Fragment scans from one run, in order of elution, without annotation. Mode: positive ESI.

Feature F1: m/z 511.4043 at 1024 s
327.1733   100,
467.2485   85,
283.0855   83,
493.2532   73,
495.2632   69,
423.2296   47,
365.1590   36,
465.0034   30,
449.1956   25,
454.3805   24,
468.1356   23,
491.4887   23,
451.3023   22,
465.4571   22

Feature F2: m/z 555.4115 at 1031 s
408.0285   100,
511.2158   90,
539.3384   46,
421.3052   33,
537.3326   32,
512.3021   25,
467.2087   20,
493.1403   19,
347.1465   18,
517.7092   18,
378.2411   17,
499.2092   17,
538.4166   16,
349.1343   16

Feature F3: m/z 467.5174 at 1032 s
283.1318   100,
239.0936   53,
421.2447   38,
337.1758   37,
259.0748   33,
449.3309   27,
338.1672   27,
339.1534   27,
423.1463   24,
463.2469   24,
465.3385   22,
240.0957   21,
133.1042   21,
355.1123   20

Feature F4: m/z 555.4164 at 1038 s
511.3000   100,
408.0425   90,
408.9929   50,
512.1750   36,
493.2666   35,
538.5042   30,
327.1828   30,
371.1812   29,
539.3262   28,
405.1505   28,
537.1819   27,
347.0781   24,
301.1473   21,
534.5219   20

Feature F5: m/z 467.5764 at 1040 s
451.1939   100,
283.1508   95,
259.0443   73,
423.2035   62,
311.0543   54,
463.1963   44,
355.0196   43,
341.1801   40,
409.3380   35,
421.2607   32,
239.1735   30,
339.1233   29,
337.1342   27,
327.1393   24

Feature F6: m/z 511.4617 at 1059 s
467.1936   100,
327.2119   93,
495.3849   80,
449.1361   73,
493.4570   56,
495.1714   54,
494.3952   49,
361.2051   48,
311.3279   44,
303.1403   40,
450.1714   39,
493.2130   35,
465.3602   34,
372.1119   32

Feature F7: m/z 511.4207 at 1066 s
467.2149   100,
283.2379   91,
327.1840   75,
409.1539   52,
485.1198   51,
489.6659   51,
339.1470   48,
496.1531   48,
457.7719   44,
379.1656   39,
473.1180   39,
411.2413   38,
338.2410   38,
495.2355   38

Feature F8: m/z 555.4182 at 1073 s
511.2368   100,
536.4718   64,
512.2151   56,
371.1726   42,
535.6946   34,
537.3025   33,
523.4681   31,
539.3612   30,
235.0648   29,
513.2828   28,
408.0130   25,
550.7173   22,
405.1143   21,
280.7093   19

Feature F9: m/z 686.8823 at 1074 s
430.0288   100,
429.0404   80,
431.0057   50,
356.0286   16,
600.2845   16,
355.0298   13,
432.0123   12,
643.2215   9,
268.9386   9,
359.8872   9,
599.2124   7,
357.0536   7,
357.9932   6,
375.0202   5

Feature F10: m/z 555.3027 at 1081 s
511.2451   100,
537.4563   40,
371.0869   36,
530.9601   30,
222.0806   27,
546.1156   27,
467.2157   25,
215.0559   24,
490.9904   24,
536.8059   24,
483.1827   24,
536.4057   23,
528.4083   23,
338.0930   23

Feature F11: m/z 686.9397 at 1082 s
430.0255   100,
431.0172   66,
429.0423   58,
355.0410   17,
356.0869   12,
643.2057   11,
432.0283   9,
359.9623   9,
668.7009   8,
357.0884   7,
268.8843   6,
644.2805   6,
433.0719   6,
640.4126   6

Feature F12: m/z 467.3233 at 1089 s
465.7523   100,
463.4378   96,
445.6875   96,
444.7824   94,
464.9830   84,
458.1713   72,
449.2708   60,
446.6570   53,
435.7614   50,
356.7112   48,
465.2739   46,
446.2342   46,
311.0952   44,
425.0951   40

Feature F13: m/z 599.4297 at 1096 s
555.2679   100,
580.4409   52,
597.3041   52,
499.2840   30,
467.1384   27,
493.2913   26,
579.1219   25,
576.8663   24,
511.2267   23,
554.1921   23,
489.5196   22,
484.1878   22,
575.3242   21,
581.4595   21

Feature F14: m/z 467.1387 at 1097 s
462.5566   100,
283.1927   99,
445.7092   96,
462.2332   88,
462.9363   80,
385.2728   76,
444.8663   73,
444.1224   72,
380.0534   69,
442.8728   69,
464.2841   65,
424.1647   63,
461.1092   61,
423.2139   59

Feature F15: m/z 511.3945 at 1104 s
467.1971   100,
302.1290   76,
468.1644   58,
490.7821   58,
423.2243   57,
455.4907   48,
489.2574   48,
437.3263   47,
493.5056   45,
494.6714   42,
501.6086   41,
436.3131   40,
504.6730   39,
503.6922   38

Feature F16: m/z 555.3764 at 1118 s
511.1746   100,
494.2948   67,
423.2284   64,
493.1789   56,
362.8282   54,
537.2513   54,
518.3031   46,
495.8213   41,
535.7032   38,
235.0755   38,
531.9382   36,
405.2065   36,
552.5560   35,
221.9856   35

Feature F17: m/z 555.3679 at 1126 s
511.2253   100,
493.1251   47,
362.8318   29,
513.8896   27,
513.6003   25,
539.0437   24,
509.8669   24,
522.8115   20,
449.2228   19,
490.9753   19,
537.0821   19,
528.6807   18,
476.2482   17,
538.5564   17

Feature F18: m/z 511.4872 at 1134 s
467.1696   100,
492.2389   49,
490.0730   41,
491.7310   38,
486.9016   25,
492.9644   25,
491.2828   24,
483.9693   24,
466.1462   23,
484.8571   23,
493.1465   23,
488.5051   23,
349.2408   23,
447.8940   23

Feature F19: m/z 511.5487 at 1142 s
467.1908   100,
493.0890   91,
490.9140   87,
464.8423   76,
209.0192   69,
304.1773   67,
501.9866   61,
493.5625   54,
437.2432   53,
302.0840   52,
486.0869   49,
210.9880   46,
435.9943   46,
463.9791   46

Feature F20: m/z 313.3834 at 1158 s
123.1056   100,
110.9612   35,
270.9109   35,
258.1831   28,
237.1348   28,
267.2094   26,
289.7091   26,
293.2101   25,
276.7405   24,
238.1948   23,
309.0164   22,
234.0245   20,
295.2361   19,
291.2763   18

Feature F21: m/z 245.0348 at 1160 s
120.0617   100,
217.0518   57,
215.0314   20,
236.9060   9,
225.9905   9,
172.9123   9,
186.1357   7,
199.1423   7,
130.9594   7,
241.7403   6,
209.1277   6,
200.0841   6,
135.1093   5,
220.8353   4

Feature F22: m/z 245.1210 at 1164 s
120.0628   100,
217.1646   92,
186.1769   30,
172.9590   23,
215.1786   19,
189.1567   17,
161.0843   12,
214.9313   12,
225.1605   10,
147.0844   10,
131.0895   10,
229.9595   10,
230.9907   9,
216.0141   9

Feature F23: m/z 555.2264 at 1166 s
547.9593   100,
536.8039   75,
542.7426   61,
344.8350   46,
398.9279   46,
541.1105   37,
429.8654   34,
504.8410   32,
528.0846   24,
549.4283   22,
527.1188   11,
528.9019   7

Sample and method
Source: Fungi
Acquired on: amaZon X
Study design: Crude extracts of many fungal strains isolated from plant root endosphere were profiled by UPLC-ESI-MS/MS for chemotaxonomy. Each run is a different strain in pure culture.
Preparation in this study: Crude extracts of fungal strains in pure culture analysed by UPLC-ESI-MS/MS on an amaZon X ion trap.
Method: UPLC-ESI-MS/MS, amaZon X
Setting: root endosphere isolate
Material: crude extract of pure fungal culture
Data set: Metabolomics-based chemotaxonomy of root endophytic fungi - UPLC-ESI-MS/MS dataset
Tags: Endophytes, Fungi
